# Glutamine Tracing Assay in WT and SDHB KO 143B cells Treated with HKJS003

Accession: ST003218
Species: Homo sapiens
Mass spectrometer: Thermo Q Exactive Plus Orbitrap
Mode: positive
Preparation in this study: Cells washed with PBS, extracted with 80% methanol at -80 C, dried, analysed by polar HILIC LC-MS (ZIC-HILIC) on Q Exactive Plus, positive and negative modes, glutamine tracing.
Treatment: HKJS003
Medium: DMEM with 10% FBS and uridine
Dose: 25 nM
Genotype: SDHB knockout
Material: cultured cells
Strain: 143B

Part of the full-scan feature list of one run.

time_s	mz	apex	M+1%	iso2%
445	130.154	4.6e4	-	-
445	89.060	3.7e4	-	-
445	123.092	2.8e4	-	-
447	98.985	3.6e5	-	-
447	173.021	3.1e5	-	-
447	140.011	2.5e5	-	-
447	406.132	1.3e5	-	-
447	87.092	1.3e5	-	-
447	325.035	8.5e4	-	-
447	222.116	7.9e4	-	-
447	208.120	7.8e4	-	-
447	182.033	6.0e4	-	-
447	365.207	4.5e4	-	-
447	163.060	3.5e4	-	-
447	145.050	3.3e4	-	-
447	272.126	2.9e4	-	-
448	204.087	2.9e5	-	-
448	254.069	2.8e5	-	-
448	429.208	1.5e5	-	-
448	332.118	5.0e4	-	-
448	330.130	4.9e4	-	-
448	134.064	4.5e4	-	-
448	130.123	4.1e4	-	-
448	328.106	3.2e4	-	-
448	104.037	3.0e4	-	-
450	186.076	1.4e5	-	-
450	366.140	1.2e5	-	-
450	272.134	1.1e5	-	-
450	212.085	1.1e5	-	-
450	255.107	1.1e5	-	-
450	216.087	5.9e4	-	-
450	234.109	5.0e4	-	-
450	212.109	3.9e4	-	-
450	94.046	3.6e4	-	-
450	167.082	3.2e4	-	-
450	309.042	3.1e4	-	-
451	384.150	2.9e5	14	-
451	222.097	1.7e5	-	-
451	138.055	1.4e5	-	-
451	93.055	5.6e4	-	-
451	97.085	2.8e4	-	-
451	759.223	2.3e4	-	-
454	264.108	1.0e5	-	-
454	287.060	1.0e5	-	-
454	152.107	4.0e4	-	-
454	238.228	3.0e4	-	-
454	236.165	2.5e4	-	-
454	368.079	2.4e4	-	-
456	313.108	1.3e5	-	-
456	214.099	1.1e5	-	-
456	304.087	9.4e4	-	-
456	350.102	5.1e4	-	-
456	168.066	4.7e4	-	-
457	503.051	2.8e5	-	-
457	308.091	1.6e5	-	-
457	552.060	1.2e5	49	83
457	721.055	1.2e5	-	-
457	389.057	1.2e5	-	-
457	660.064	1.1e5	-	-
457	605.063	1.0e5	-	-
457	344.041	8.0e4	-	-
457	505.048	7.6e4	-	-
457	603.066	7.5e4	-	-
457	322.107	6.7e4	-	-
457	445.055	6.2e4	-	-
457	550.063	5.7e4	-	-
457	337.051	5.5e4	-	-
457	79.451	5.4e4	-	-
457	741.098	5.2e4	-	-
457	196.007	4.8e4	-	-
457	739.101	4.5e4	-	-
457	551.062	4.3e4	-	-
457	327.124	4.1e4	-	-
457	156.984	4.0e4	-	-
457	230.047	3.9e4	-	-
457	200.165	2.8e4	-	-
458	497.060	5.1e5	-	-
458	501.054	4.8e5	-	-
458	448.051	4.6e5	-	-
458	336.053	4.5e5	-	-
458	285.047	3.6e5	-	-
458	391.054	3.0e5	-	-
458	342.044	2.9e5	-	-
458	102.055	2.6e5	-	-
458	442.060	2.6e5	-	-
458	283.050	2.4e5	-	-
458	287.044	2.4e5	-	-
458	450.048	1.9e5	-	-
458	707.076	1.7e5	-	-
458	395.048	1.7e5	-	-
458	181.038	1.2e5	-	-
458	658.067	8.9e4	-	-
458	607.060	8.8e4	-	-
458	609.058	8.8e4	-	-
458	163.071	8.3e4	-	-
458	662.061	7.6e4	-	-
458	79.229	7.1e4	-	-
458	79.007	6.3e4	-	-
458	556.054	5.1e4	-	-
458	447.051	4.4e4	-	-
458	160.076	4.2e4	-	-
458	309.088	4.0e4	-	-
460	177.044	3.6e5	-	-
460	179.041	3.5e5	-	-
460	393.051	2.7e5	-	-
460	495.063	1.8e5	-	-
460	91.055	1.1e5	-	-
460	314.105	8.9e4	-	-
460	289.041	8.2e4	-	-
460	452.045	5.6e4	-	-
460	656.069	5.0e4	-	-
460	743.095	4.9e4	-	-
460	232.044	4.8e4	-	-
460	397.045	3.9e4	-	-
460	78.786	3.4e4	-	-
460	341.045	3.2e4	-	-
460	79.673	3.0e4	-	-
461	274.092	4.6e5	15	-
461	252.108	2.3e5	-	-
461	178.071	1.5e5	-	-
461	212.106	1.1e5	-	-
461	162.076	1.1e5	-	-
461	302.071	6.5e4	-	-
461	129.055	5.1e4	-	-
461	97.029	4.9e4	-	-
461	360.140	4.7e4	-	-
461	346.125	4.6e4	-	-
463	122.085	4.2e5	-	-
463	239.139	3.5e5	-	-
463	292.103	1.8e5	-	-
463	119.081	9.9e4	-	-
463	337.160	7.7e4	-	-
463	180.087	7.3e4	-	-
463	85.029	6.5e4	-	-
463	193.134	6.3e4	-	-
463	198.011	6.3e4	-	-
463	130.050	6.2e4	-	-
463	179.068	6.0e4	-	-
463	253.105	5.9e4	-	-
463	134.072	5.6e4	-	-
463	209.104	4.6e4	-	-
463	251.201	4.1e4	-	-
463	230.114	4.0e4	-	-
464	191.103	2.6e5	-	-
464	180.003	1.5e5	-	-
464	211.109	1.5e5	-	-
464	271.146	1.4e5	-	-
464	288.153	1.2e5	-	-
464	88.113	1.0e5	-	-
464	282.146	8.8e4	-	-
464	213.094	8.2e4	-	-
464	234.097	5.8e4	-	-
464	95.086	4.8e4	-	-
464	193.098	4.2e4	-	-
464	297.243	3.8e4	-	-
464	123.081	3.4e4	-	-
464	241.130	3.4e4	-	-
464	168.139	3.2e4	-	-
466	311.139	4.1e5	-	-
466	304.100	3.2e5	-	-
466	196.074	2.4e5	-	-
466	136.079	2.2e5	-	-
466	305.070	1.9e5	-	-
466	349.118	1.8e5	-	-
466	271.133	1.8e5	-	-
466	205.119	1.7e5	-	-
466	354.135	1.6e5	-	-
466	233.091	1.4e5	-	-
466	187.108	1.4e5	-	-
466	118.069	1.3e5	-	-
466	355.131	1.2e5	-	-
466	424.116	1.2e5	-	-
466	307.027	1.1e5	-	-
466	221.988	1.1e5	-	-
466	383.116	1.0e5	-	-
466	314.085	9.5e4	-	-
466	284.197	9.0e4	-	-
466	269.211	9.0e4	-	-
466	174.087	8.1e4	-	-
466	216.981	7.5e4	-	-
466	227.100	7.2e4	-	-
466	158.165	6.6e4	-	-
466	193.086	6.1e4	-	-
466	292.036	5.5e4	-	-
466	178.036	4.6e4	-	-
466	158.137	4.6e4	-	-
466	532.440	4.2e4	-	-
466	233.113	3.0e4	-	-
467	148.043	4.6e5	-	-
467	97.077	4.0e5	-	-
467	252.144	3.7e5	-	-
467	177.069	3.6e5	-	-
467	274.187	2.9e5	-	-
467	120.061	2.6e5	-	-
467	198.043	2.5e5	-	-
467	229.118	2.4e5	-	-
467	106.087	2.2e5	-	-
467	171.096	1.6e5	-	-
467	190.108	1.3e5	-	-
467	422.106	1.1e5	-	-
467	193.095	1.0e5	-	-
467	212.064	9.9e4	-	-
467	173.041	6.8e4	-	-
467	391.284	6.5e4	-	-
467	145.170	4.9e4	-	-
467	126.055	4.7e4	-	-
467	115.095	4.5e4	-	-
469	332.095	4.3e5	-	-
469	176.092	3.9e5	-	-
469	310.113	3.4e5	-	-
469	286.140	3.0e5	-	-
469	338.182	2.0e5	-	-
469	407.076	1.8e5	-	-
469	354.077	1.3e5	-	-
469	458.066	6.8e4	-	-
469	252.049	6.7e4	-	-
469	428.276	6.5e4	-	-
469	329.100	6.0e4	-	-
469	219.027	5.9e4	-	-
469	318.023	5.8e4	-	-
470	84.045	4.2e5	-	-
470	142.048	3.7e5	-	-
470	380.151	3.0e5	27	-
470	330.097	2.4e5	-	-
470	308.115	1.7e5	-	-
470	390.105	1.6e5	-	-
470	436.084	1.6e5	-	-
470	351.069	1.5e5	-	-
470	244.079	1.4e5	-	-
470	295.044	1.3e5	-	-
470	143.082	1.2e5	-	-
470	206.991	1.2e5	-	-
470	385.004	9.9e4	-	-
470	179.037	8.6e4	-	-
470	261.093	8.3e4	-	-
470	263.081	7.2e4	-	-
470	138.092	6.9e4	-	-
470	247.129	6.6e4	-	-
470	317.193	6.4e4	-	-
470	112.095	6.2e4	-	-
470	399.251	6.1e4	-	-
470	177.087	5.9e4	-	-
470	348.069	4.7e4	-	-
471	246.181	4.5e5	-	-
471	125.071	3.9e5	-	-
471	161.092	3.8e5	-	-
471	401.214	3.2e5	-	-
471	214.012	2.8e5	-	-
471	164.067	2.4e5	-	-
471	414.102	2.4e5	35	41
471	98.061	2.3e5	-	-
471	688.114	2.3e5	-	-
471	251.017	2.3e5	-	-
471	317.182	1.6e5	-	-
471	283.075	1.4e5	-	-
471	407.136	1.3e5	-	-
471	317.025	1.1e5	-	-
471	253.013	1.1e5	-	-
471	402.133	1.1e5	-	-
471	474.256	1.0e5	-	-
471	373.208	9.3e4	-	-
471	115.087	8.9e4	-	-
471	328.114	8.1e4	-	-
471	279.094	7.5e4	-	-
471	758.221	6.3e4	-	-
471	159.077	6.2e4	-	-
471	101.116	6.0e4	-	-
471	241.119	5.3e4	-	-
473	146.081	4.7e5	-	-
473	219.134	4.6e5	-	-
473	75.058	3.8e5	-	-
473	196.064	3.3e5	-	-
473	214.067	2.8e5	-	-
473	216.008	1.2e5	-	-
473	140.986	1.1e5	-	-
473	180.062	1.0e5	-	-
473	710.096	9.1e4	-	-
473	328.150	7.5e4	-	-
473	190.050	4.4e4	-	-
473	117.139	3.6e4	-	-
474	157.074	2.3e5	-	-
474	138.066	2.2e5	-	-
474	112.112	1.8e5	-	-
474	93.045	1.3e5	-	-
476	468.141	3.8e5	-	-
476	178.059	3.4e5	-	-
476	144.982	3.4e5	-	-
476	421.132	2.9e5	-	-
476	309.129	2.7e5	-	-
476	112.087	2.5e5	-	-
476	284.080	2.3e5	-	-
476	385.154	2.1e5	-	-
476	399.138	1.8e5	-	-
476	375.199	1.7e5	-	-
476	332.147	1.5e5	-	-
477	343.164	1.7e5	-	-
477	154.059	1.4e5	-	-
479	269.095	5.0e5	-	-
479	174.128	1.4e5	-	-
479	89.108	1.2e5	-	-
479	164.092	1.1e5	-	-
480	258.142	3.7e5	-	-
480	748.283	2.6e5	-	-
480	134.083	2.3e5	-	-
480	172.133	1.9e5	-	-
480	114.055	1.9e5	-	-
480	185.165	1.5e5	-	-
480	727.201	1.4e5	-	-
481	258.146	5.5e5	-	-
483	537.697	2.7e5	-	-
483	98.983	1.6e5	-	-
483	147.169	1.6e5	-	-
483	157.989	1.2e5	-	-
484	98.984	4.5e5	-	-
484	646.282	4.3e5	-	-
484	166.026	2.9e5	-	-
484	140.011	2.4e5	-	-
484	71.073	2.2e5	-	-
484	522.203	2.2e5	-	-
484	131.082	2.0e5	-	-
484	71.071	1.7e5	-	-
484	166.062	1.6e5	-	-
486	182.165	4.6e5	-	-
486	142.086	1.9e5	-	-
488	469.198	4.8e5	-	-
490	348.070	5.0e5	-	-
491	445.163	4.3e5	-	-
491	111.056	2.7e5	-	-
494	136.047	5.2e5	-	-
496	179.064	2.8e5	-	-
497	363.087	5.5e5	-	-
497	111.075	3.5e5	-	-
497	225.173	2.9e5	-	-
497	529.132	2.5e5	-	-
497	100.030	2.3e5	-	-
497	78.035	1.7e5	-	-
497	97.108	1.4e5	-	-
498	112.071	4.7e5	-	-
498	90.063	4.6e5	-	-
498	118.053	4.5e5	-	-
498	89.060	4.3e5	-	-
498	91.060	4.2e5	-	-
498	89.049	3.8e5	-	-
498	91.071	3.4e5	-	-
500	152.087	5.5e5	-	-
500	75.058	4.5e5	-	-
500	73.790	3.6e5	-	-
500	365.175	3.1e5	-	-
500	542.068	3.1e5	-	-
500	111.044	1.8e5	-	-
500	73.789	1.6e5	-	-
501	106.076	5.2e5	-	-
501	120.081	3.1e5	-	-
503	154.066	4.2e5	-	-
503	332.562	3.8e5	-	-
503	129.139	3.3e5	-	-
503	136.082	3.0e5	-	-
503	190.119	2.8e5	-	-
503	279.159	1.9e5	-	-
503	119.084	1.4e5	-	-
504	136.089	3.1e5	-	-
504	329.137	2.2e5	-	-
504	99.056	1.4e5	-	-
504	387.153	1.4e5	-	-
505	158.046	4.4e5	-	-
505	138.071	4.4e5	-	-
505	139.068	3.4e5	-	-
505	179.064	2.3e5	-	-
505	141.114	1.6e5	-	-
507	234.077	4.2e5	-	-
507	192.043	3.4e5	-	-
507	172.060	2.8e5	-	-
507	178.074	2.8e5	-	-
507	177.078	2.6e5	-	-
507	198.051	2.5e5	-	-
507	193.081	2.1e5	-	-
507	276.196	1.8e5	-	-
507	212.053	1.7e5	-	-
507	190.126	1.7e5	-	-
507	121.088	1.5e5	-	-
507	158.081	1.3e5	-	-
507	387.199	1.1e5	-	-
507	136.022	1.1e5	-	-
508	246.181	5.1e5	-	-
508	101.108	3.8e5	-	-
508	75.058	3.5e5	-	-
508	191.068	3.5e5	-	-
508	112.087	2.6e5	-	-
508	258.145	2.3e5	-	-
508	217.070	2.3e5	-	-
508	329.193	2.2e5	-	-
508	134.045	1.5e5	-	-
508	235.129	1.2e5	-	-
510	117.066	1.9e5	-	-
510	240.146	1.5e5	-	-
510	204.134	1.4e5	-	-
510	241.143	1.1e5	-	-
510	349.057	1.0e5	-	-
510	98.072	8.9e4	-	-
510	157.083	8.1e4	-	-
